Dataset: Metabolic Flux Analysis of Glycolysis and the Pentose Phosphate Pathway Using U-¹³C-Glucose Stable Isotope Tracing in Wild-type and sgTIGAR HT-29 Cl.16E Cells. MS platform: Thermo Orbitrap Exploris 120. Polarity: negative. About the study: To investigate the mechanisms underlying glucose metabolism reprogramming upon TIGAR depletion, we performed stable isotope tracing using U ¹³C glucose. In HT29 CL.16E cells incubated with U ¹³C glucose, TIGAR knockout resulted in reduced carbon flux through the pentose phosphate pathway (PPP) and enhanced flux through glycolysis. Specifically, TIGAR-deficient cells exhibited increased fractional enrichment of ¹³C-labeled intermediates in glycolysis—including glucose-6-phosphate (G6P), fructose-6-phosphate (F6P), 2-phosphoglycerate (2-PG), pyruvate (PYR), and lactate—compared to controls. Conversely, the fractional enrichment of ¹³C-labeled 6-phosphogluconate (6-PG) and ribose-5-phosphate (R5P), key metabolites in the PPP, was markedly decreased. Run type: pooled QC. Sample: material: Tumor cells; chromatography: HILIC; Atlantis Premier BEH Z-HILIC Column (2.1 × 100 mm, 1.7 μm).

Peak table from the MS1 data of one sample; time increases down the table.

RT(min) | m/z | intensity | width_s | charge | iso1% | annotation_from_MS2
4.03 | 130.0510 | 4.3e6 | 2 | 1 | 7 |
4.03 | 118.0510 | 1.3e6 | 2 | - | - |
4.05 | 215.0285 | 1.5e6 | 4 | 1 | 5 |
4.09 | 135.0299 | 1.3e7 | 2 | - | - | C4H7O5-
4.09 | 75.0087 | 2.6e6 | 2 | - | - |
4.11 | 286.9779 | 3.9e6 | 3 | 1 | 6 |
4.11 | 79.9573 | 1.9e6 | 1 | - | - |
4.12 | 88.0404 | 2.9e7 | 1 | - | - |
4.12 | 135.0299 | 2.7e7 | 2 | 1 | 4 |
4.12 | 75.0088 | 4.3e6 | 2 | - | - |
4.12 | 118.0510 | 2.9e6 | 3 | - | - |
4.13 | 249.0220 | 2.2e6 | 2 | - | - |
4.14 | 124.0074 | 1.9e8 | 2 | 1 | 2 | C2H7NO3S [M-H]-
4.14 | 79.9573 | 6.0e6 | 2 | - | - |
4.14 | 418.0005 | 1.4e6 | 1 | - | - |
4.14 | 88.0404 | 8.8e7 | 3 | 1 | 4 |
4.14 | 271.0039 | 5.5e7 | 1 | 1 | 4 | C4H12N2NaO6S2-
4.14 | 265.0475 | 2.1e7 | 1 | - | - |
4.14 | 436.1129 | 1.1e7 | 2 | - | - |
4.14 | 277.0587 | 1.1e7 | 2 | - | - |
4.14 | 208.9849 | 1.0e7 | 1 | - | - |
4.14 | 130.0622 | 3.3e6 | 2 | - | - |
4.14 | 203.0286 | 1.9e6 | 4 | - | - |
4.14 | 283.1135 | 1.8e6 | 2 | - | - |
4.14 | 161.0455 | 1.3e6 | 2 | - | - |
4.15 | 170.0434 | 3.3e7 | 1 | - | - |
4.15 | 206.0104 | 1.1e7 | 1 | - | - |
4.15 | 235.0369 | 8.7e6 | 1 | - | - |
4.15 | 241.0917 | 5.8e6 | 1 | - | - |
4.15 | 229.0806 | 4.3e6 | 2 | - | - |
4.15 | 416.0525 | 1.7e7 | 1 | - | - |
4.15 | 334.0496 | 1.7e7 | 1 | - | - |
4.15 | 580.0586 | 1.6e7 | 1 | 1 | 15 |
4.15 | 662.0620 | 1.3e7 | 1 | 1 | 27 |
4.15 | 744.0647 | 1.1e7 | 1 | 1 | 23 |
4.15 | 252.0465 | 8.2e6 | 1 | - | - |
4.15 | 212.0652 | 8.2e6 | 1 | - | - |
4.15 | 826.0682 | 5.9e6 | 1 | 1 | 25 |
4.15 | 704.0832 | 5.6e6 | 1 | - | - |
4.15 | 370.0165 | 5.0e6 | 1 | - | - |
4.15 | 458.0747 | 4.7e6 | 1 | - | - |
4.15 | 540.0777 | 4.5e6 | 1 | - | - |
4.15 | 376.0714 | 4.2e6 | 1 | - | - |
4.15 | 698.0288 | 3.9e6 | 1 | - | - |
4.15 | 786.0862 | 3.2e6 | 1 | - | - |
4.15 | 990.0749 | 1.7e6 | 1 | - | - |
4.16 | 622.0807 | 5.0e6 | 1 | - | - |
4.16 | 908.0709 | 2.8e6 | 1 | - | - |
4.17 | 362.9815 | 3.2e6 | 5 | - | - |
4.17 | 116.9725 | 3.2e6 | 5 | - | - |
4.17 | 280.9786 | 2.8e6 | 5 | - | - |
4.17 | 690.9935 | 2.0e6 | 7 | - | - |
4.17 | 291.0073 | 1.7e6 | 9 | - | - |
4.17 | 79.4492 | 8.6e6 | 2 | - | - |
4.17 | 471.0340 | 8.2e6 | 12 | - | - |
4.17 | 772.9960 | 1.4e6 | 7 | - | - |
4.17 | 106.7837 | 1.4e6 | 3 | - | - |
4.18 | 142.0203 | 1.6e7 | 3 | - | - |
4.18 | 307.0275 | 6.8e6 | 12 | - | - |
4.18 | 141.0097 | 3.0e6 | 4 | - | - |
4.18 | 526.9876 | 2.6e6 | 4 | - | - |
4.18 | 444.9848 | 2.2e6 | 5 | - | - |
4.18 | 505.1001 | 1.8e6 | 2 | - | - |
4.18 | 282.9757 | 1.7e6 | 2 | - | - |
4.18 | 619.0200 | 1.6e6 | 10 | - | - |
4.18 | 118.0510 | 6.4e7 | 3 | 1 | 5 |
4.18 | 200.0540 | 5.0e7 | 3 | 1 | 9 |
4.18 | 259.0911 | 2.6e7 | 2 | 1 | 9 |
4.18 | 446.0632 | 2.1e7 | 3 | 1 | 14 |
4.18 | 528.0661 | 1.9e7 | 3 | 1 | 19 |
4.18 | 692.0724 | 1.7e7 | 3 | 1 | 19 |
4.18 | 364.0601 | 1.6e7 | 3 | 1 | 14 |
4.18 | 70.3377 | 1.1e7 | 2 | - | - |
4.18 | 74.0247 | 7.2e6 | 3 | - | - |
4.18 | 1020.0831 | 2.6e6 | 2 | - | - |
4.18 | 608.9906 | 2.3e6 | 6 | - | - |
4.19 | 610.0690 | 2.0e7 | 3 | 1 | 18 |
4.19 | 774.0753 | 1.3e7 | 3 | 1 | 21 |
4.19 | 282.0571 | 8.8e6 | 3 | 1 | 14 |
4.19 | 856.0783 | 6.4e6 | 3 | 1 | 25 |
4.19 | 938.0805 | 3.9e6 | 3 | - | - |
4.19 | 70.4492 | 2.2e6 | 10 | - | - |
4.19 | 587.1035 | 1.5e6 | 2 | - | - |
4.19 | 634.0043 | 1.3e6 | 5 | - | - |
4.19 | 1002.0490 | 5.9e6 | 10 | 2 | 70 |
4.19 | 120.0316 | 3.5e6 | 13 | - | - |
4.19 | 1044.0527 | 2.5e6 | 10 | - | - |
4.19 | 373.0104 | 1.4e6 | 6 | - | - |
4.20 | 305.0230 | 3.4e8 | 12 | 1 | 10 |
4.20 | 387.0260 | 3.3e8 | 12 | 1 | 11 |
4.20 | 469.0290 | 2.4e8 | 12 | - | - |
4.20 | 715.0382 | 2.1e8 | 11 | 1 | 20 |
4.20 | 879.0443 | 4.8e7 | 11 | 1 | 29 |
4.20 | 79.4493 | 1.1e7 | 7 | - | - |
4.20 | 88.5608 | 4.1e6 | 11 | - | - |
4.20 | 920.0461 | 2.8e6 | 8 | - | - |
4.20 | 537.0165 | 2.3e6 | 9 | - | - |
4.20 | 97.6724 | 2.2e6 | 5 | - | - |
4.21 | 551.0321 | 3.0e8 | 12 | 1 | 15 |
4.21 | 633.0350 | 2.6e8 | 11 | 1 | 18 |
4.21 | 961.0470 | 3.4e7 | 11 | 1 | 27 |
4.21 | 798.0447 | 2.2e7 | 11 | - | - |
4.21 | 70.3377 | 1.3e7 | 2 | - | - |
4.21 | 143.0210 | 4.3e6 | 13 | - | - |
4.21 | 961.5486 | 3.4e6 | 6 | - | - |
4.21 | 79.5607 | 2.0e6 | 11 | - | - |
4.21 | 202.0788 | 4.2e7 | 10 | 1 | 9 |
4.21 | 118.0510 | 2.7e7 | 3 | - | - |
4.21 | 203.0868 | 2.3e7 | 10 | - | - |
4.21 | 203.0741 | 3.3e6 | 4 | - | - |
4.22 | 920.5469 | 1.8e6 | 5 | - | - |
4.23 | 141.0169 | 4.1e8 | 15 | - | - |
4.23 | 797.0414 | 8.6e7 | 11 | - | - |
4.23 | 470.0324 | 3.5e7 | 12 | - | - |
4.23 | 718.0462 | 2.1e6 | 8 | - | - |
4.23 | 799.0465 | 7.4e6 | 10 | - | - |
4.23 | 93.0206 | 2.0e6 | 14 | - | - |
4.23 | 127.0013 | 1.4e6 | 12 | - | - |
4.23 | 388.0134 | 1.4e6 | 6 | - | - |
4.24 | 201.0710 | 1.1e7 | 9 | - | - |
4.24 | 881.0503 | 3.9e6 | 10 | 1 | 20 |
4.25 | 223.0199 | 1.5e8 | 13 | 1 | 7 |
4.25 | 717.0430 | 1.2e7 | 11 | - | - |
4.25 | 70.3377 | 1.1e7 | 2 | - | - |
4.25 | 731.0121 | 2.0e6 | 16 | - | - |
4.26 | 141.0198 | 8.1e6 | 6 | - | - |
4.26 | 305.0047 | 1.9e6 | 7 | - | - |
4.26 | 891.0259 | 1.8e6 | 9 | - | - |
4.26 | 142.0202 | 1.9e7 | 3 | - | - |
4.26 | 1014.0292 | 2.0e6 | 12 | 2 | 71 |
4.26 | 97.6724 | 1.9e6 | 5 | - | - |
4.27 | 1043.0504 | 8.5e6 | 11 | - | - |
4.27 | 386.9934 | 2.2e6 | 12 | - | - |
4.27 | 468.9857 | 1.4e6 | 7 | - | - |
4.28 | 70.3377 | 1.0e7 | 5 | - | - |
4.28 | 141.0096 | 3.0e6 | 10 | - | - |
4.28 | 932.5290 | 1.6e6 | 7 | - | - |
4.28 | 973.5294 | 1.4e6 | 10 | - | - |
4.28 | 554.0402 | 2.0e6 | 11 | - | - |
4.29 | 904.0090 | 1.5e6 | 12 | - | - |
4.30 | 932.0265 | 1.8e6 | 10 | - | - |
4.30 | 427.0188 | 1.4e6 | 12 | - | - |
4.30 | 1043.5510 | 1.4e6 | 4 | - | - |
4.31 | 142.0202 | 1.7e7 | 2 | - | - |
4.31 | 821.0021 | 4.5e6 | 15 | 1 | 29 |
4.32 | 903.0054 | 5.5e6 | 15 | - | - |
4.32 | 985.0086 | 4.7e6 | 15 | 1 | 25 |
4.32 | 574.9930 | 2.6e6 | 16 | - | - |
4.32 | 567.0064 | 2.0e6 | 15 | - | - |
4.32 | 509.0215 | 1.7e6 | 13 | - | - |
4.32 | 141.0110 | 2.6e6 | 4 | - | - |
4.32 | 492.9905 | 1.6e6 | 16 | - | - |
4.33 | 973.0273 | 2.1e6 | 11 | - | - |
4.34 | 738.9994 | 4.6e6 | 16 | 1 | 22 |
4.35 | 118.0510 | 5.9e6 | 3 | 1 | 9 |
4.35 | 656.9963 | 4.0e6 | 17 | 1 | 23 |
4.35 | 649.0093 | 3.0e6 | 14 | - | - |
4.35 | 410.9874 | 1.6e6 | 15 | - | - |
4.37 | 141.0212 | 5.5e6 | 2 | - | - |
4.37 | 341.1089 | 2.5e6 | 3 | - | - |
4.40 | 246.0417 | 3.6e6 | 7 | - | - |
4.42 | 164.0387 | 3.5e6 | 7 | - | - |
4.42 | 120.0316 | 3.2e6 | 3 | - | - |
4.42 | 93.0207 | 1.6e6 | 3 | - | - |
4.45 | 120.0316 | 2.4e6 | 3 | - | - |
4.48 | 143.9914 | 1.6e6 | 8 | - | - |
4.49 | 88.0404 | 1.5e6 | 2 | - | - |
4.51 | 74.0247 | 8.4e6 | 1 | 1 | 6 |
4.51 | 320.0339 | 1.6e6 | 4 | 1 | 9 |
4.51 | 402.0369 | 1.4e6 | 4 | 1 | 9 |
4.52 | 221.0306 | 1.8e6 | 4 | - | - |
4.52 | 261.0526 | 1.3e6 | 2 | 1 | 14 |
4.52 | 259.0911 | 1.3e6 | 5 | 1 | 10 |
4.53 | 118.0510 | 9.8e6 | 4 | 1 | 4 |
4.53 | 171.0387 | 9.4e6 | 2 | 1 | 5 |
4.53 | 156.0278 | 6.3e6 | 4 | 1 | 5 |
4.53 | 215.0649 | 5.4e6 | 3 | 1 | 7 |
4.53 | 203.0285 | 3.8e6 | 4 | 1 | 5 |
4.53 | 159.0023 | 3.5e6 | 3 | 1 | 3 |
4.54 | 74.0247 | 5.3e7 | 3 | 1 | 2 |
4.54 | 245.0431 | 3.0e7 | 2 | 1 | 8 | C6H14O8P-
4.54 | 195.0510 | 2.0e7 | 4 | 1 | 7 | C6H12O7 [M-H]-
4.54 | 154.9474 | 2.5e6 | 3 | - | - |
4.54 | 165.0404 | 2.4e6 | 5 | 1 | 8 |
4.54 | 196.9943 | 2.3e6 | 3 | - | - |
4.54 | 172.9579 | 1.7e6 | 3 | - | - |
4.54 | 154.0622 | 9.9e6 | 5 | 1 | 8 |
4.55 | 88.0404 | 7.2e6 | 3 | 1 | 3 |
4.55 | 242.0758 | 2.3e6 | 3 | 1 | 9 |
4.56 | 120.0316 | 2.0e6 | 2 | 1 | 5 |
4.58 | 145.0619 | 1.9e7 | 3 | 1 | 6 |
4.58 | 230.0394 | 8.5e6 | 3 | 1 | 5 |
4.58 | 127.0513 | 4.0e6 | 3 | 1 | 5 | C5H7N2O2-
4.58 | 313.1129 | 1.9e6 | 3 | 1 | 10 |
4.59 | 227.0649 | 2.1e6 | 4 | - | - |
4.59 | 88.0404 | 2.1e6 | 11 | - | - |
4.61 | 387.0260 | 1.9e6 | 7 | - | - |
4.62 | 305.0230 | 2.7e6 | 8 | 1 | 9 |
4.63 | 146.9660 | 3.5e6 | 8 | - | - |
4.66 | 239.0398 | 2.0e6 | 4 | 1 | 7 |
